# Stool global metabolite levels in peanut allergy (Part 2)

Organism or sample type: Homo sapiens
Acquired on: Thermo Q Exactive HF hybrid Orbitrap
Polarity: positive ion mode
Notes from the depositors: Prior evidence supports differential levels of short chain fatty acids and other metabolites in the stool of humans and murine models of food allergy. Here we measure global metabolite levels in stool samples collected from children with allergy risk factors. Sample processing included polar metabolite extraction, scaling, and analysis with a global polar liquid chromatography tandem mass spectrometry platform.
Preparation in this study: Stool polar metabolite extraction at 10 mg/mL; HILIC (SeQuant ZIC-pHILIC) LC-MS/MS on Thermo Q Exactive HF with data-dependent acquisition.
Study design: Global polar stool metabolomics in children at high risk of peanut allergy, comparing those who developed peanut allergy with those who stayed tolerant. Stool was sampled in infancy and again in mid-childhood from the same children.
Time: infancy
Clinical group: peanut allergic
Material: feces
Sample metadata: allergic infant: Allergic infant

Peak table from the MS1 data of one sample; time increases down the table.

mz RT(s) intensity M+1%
104.052 720 6.0e5 -
606.263 720 5.7e5 24
116.035 720 4.9e5 -
149.101 720 3.0e5 -
135.102 720 2.2e5 -
118.041 720 2.0e5 -
607.262 720 1.8e5 -
162.077 720 1.7e5 -
279.120 720 1.6e5 -
436.188 720 1.3e5 -
118.368 720 1.2e5 -
261.110 720 1.1e5 -
606.259 721 6.3e5 22
134.073 721 4.4e5 -
74.024 721 4.3e5 -
139.056 721 4.2e5 -
293.136 721 4.1e5 -
293.133 721 3.0e5 -
76.052 721 2.7e5 -
118.133 721 2.1e5 -
112.040 721 1.8e5 -
309.091 721 1.5e5 -
309.095 721 1.3e5 -
279.117 721 1.3e5 -
159.076 721 1.1e5 -
310.115 723 6.9e5 14
198.037 723 3.7e5 -
211.145 723 2.9e5 -
490.183 723 2.3e5 -
112.040 723 1.7e5 -
255.133 724 4.8e5 16
622.219 724 4.6e5 -
238.091 724 2.0e5 -
251.086 724 1.7e5 -
189.161 724 1.7e5 -
188.055 724 1.4e5 -
293.169 724 1.3e5 -
693.332 724 1.3e5 -
232.192 724 1.2e5 -
189.124 724 1.1e5 -
267.125 724 1.1e5 -
636.271 724 1.0e5 -
512.170 726 7.6e5 24
255.135 726 5.9e5 13
212.175 726 5.1e5 -
219.097 726 4.8e5 -
117.067 726 4.5e5 -
165.089 726 2.3e5 -
188.056 726 2.0e5 -
230.125 726 1.8e5 -
79.044 726 1.7e5 -
251.089 726 1.4e5 -
176.014 726 1.3e5 -
565.214 726 1.2e5 19
280.138 726 1.2e5 -
140.034 726 1.1e5 -
621.307 726 1.1e5 -
564.212 727 6.1e5 22
150.077 727 3.6e5 -
238.093 727 1.5e5 -
594.228 727 1.4e5 -
306.712 727 1.2e5 -
261.595 727 1.0e5 -
564.216 729 6.6e5 20
219.099 729 3.8e5 -
594.222 729 2.0e5 -
104.091 729 1.4e5 -
110.072 729 1.3e5 -
106.070 729 1.0e5 -
110.058 730 7.6e5 -
176.145 730 4.2e5 -
231.183 730 1.5e5 -
280.141 730 1.1e5 -
76.028 730 1.1e5 -
249.107 731 3.7e5 11
135.085 731 1.8e5 -
163.060 731 1.3e5 -
169.098 731 1.3e5 -
309.116 731 1.1e5 -
249.109 733 5.4e5 8
224.113 733 5.0e5 -
70.066 733 3.0e5 -
343.122 733 2.0e5 -
103.124 733 1.5e5 -
180.045 733 1.5e5 -
252.106 733 1.3e5 -
252.109 733 1.2e5 -
97.029 733 1.2e5 -
262.039 735 5.0e5 -
190.072 735 4.9e5 -
508.216 735 2.4e5 9
276.120 735 1.9e5 -
146.981 735 1.8e5 -
176.079 735 1.7e5 -
132.077 735 1.7e5 -
166.087 735 1.6e5 -
117.074 735 1.4e5 -
259.139 735 1.1e5 -
91.059 735 1.1e5 -
132.066 735 1.0e5 -
158.093 735 1.0e5 -
351.197 736 7.5e5 12
351.200 736 6.6e5 13
664.277 736 3.8e5 24
204.086 736 3.1e5 -
343.125 736 2.4e5 -
272.173 736 2.2e5 12
133.098 736 2.1e5 -
309.120 736 1.2e5 -
97.029 736 1.1e5 -
409.162 736 1.1e5 -
262.037 738 3.7e5 7
97.992 738 1.6e5 -
176.127 738 1.5e5 -
325.115 738 1.1e5 19
373.179 738 1.1e5 -
409.167 738 1.1e5 -
70.066 740 4.9e5 -
115.087 740 2.2e5 -
276.118 740 1.8e5 -
245.114 740 1.7e5 -
146.028 740 1.5e5 -
325.112 740 1.4e5 15
160.074 740 1.3e5 -
176.658 740 1.2e5 -
373.183 740 1.1e5 -
214.090 740 1.1e5 -
360.152 740 1.1e5 -
336.139 741 3.3e5 14
275.136 741 2.0e5 -
102.128 741 1.8e5 -
163.061 741 1.7e5 -
175.109 741 1.7e5 -
482.197 741 1.6e5 44
114.055 741 1.6e5 -
188.092 741 1.5e5 -
175.550 741 1.3e5 -
259.142 741 1.2e5 -
200.176 741 1.1e5 -
145.050 741 1.1e5 -
399.143 743 3.5e5 25
85.029 743 2.5e5 -
131.035 743 2.1e5 -
272.170 743 2.1e5 13
248.131 743 1.8e5 -
275.134 743 1.8e5 -
245.112 743 1.7e5 -
482.201 743 1.6e5 45
360.148 743 1.5e5 -
159.040 743 1.5e5 -
286.115 743 1.4e5 -
166.072 745 3.0e5 -
336.142 745 2.4e5 19
286.112 745 1.6e5 -
161.092 745 1.2e5 -
169.098 746 1.5e5 -
171.027 748 7.1e5 -
201.160 748 3.4e5 10
234.077 748 2.6e5 -
213.099 748 2.5e5 -
146.028 748 1.5e5 -
163.133 749 1.8e5 -
166.087 749 1.6e5 -
214.092 749 1.5e5 -
130.087 749 1.2e5 -
245.170 749 1.1e5 -
199.089 749 1.0e5 -
135.102 750 2.2e5 -
72.082 750 1.6e5 -
176.068 751 1.8e5 -
185.056 753 7.1e5 4
190.012 753 5.7e5 5
103.124 753 2.4e5 -
148.097 753 2.1e5 -
165.089 753 1.4e5 -
191.067 753 1.3e5 -
209.619 753 1.3e5 30
233.114 753 1.1e5 -
105.043 753 1.1e5 -
124.088 753 1.0e5 -
97.992 754 2.3e5 -
417.244 754 1.6e5 21
209.127 754 1.5e5 -
417.248 754 1.2e5 28
231.097 755 1.4e5 11
163.051 755 1.3e5 -
270.102 757 1.4e5 -
102.056 757 1.3e5 -
270.099 757 1.2e5 -
209.619 757 1.1e5 33
175.072 758 2.3e5 -
209.127 758 1.1e5 -
231.099 759 1.8e5 8
235.094 759 1.7e5 11
300.341 761 1.7e5 -
235.092 762 1.7e5 11
98.061 762 1.2e5 -
346.210 763 3.7e5 10
162.077 764 7.3e5 3
173.608 764 5.3e5 12
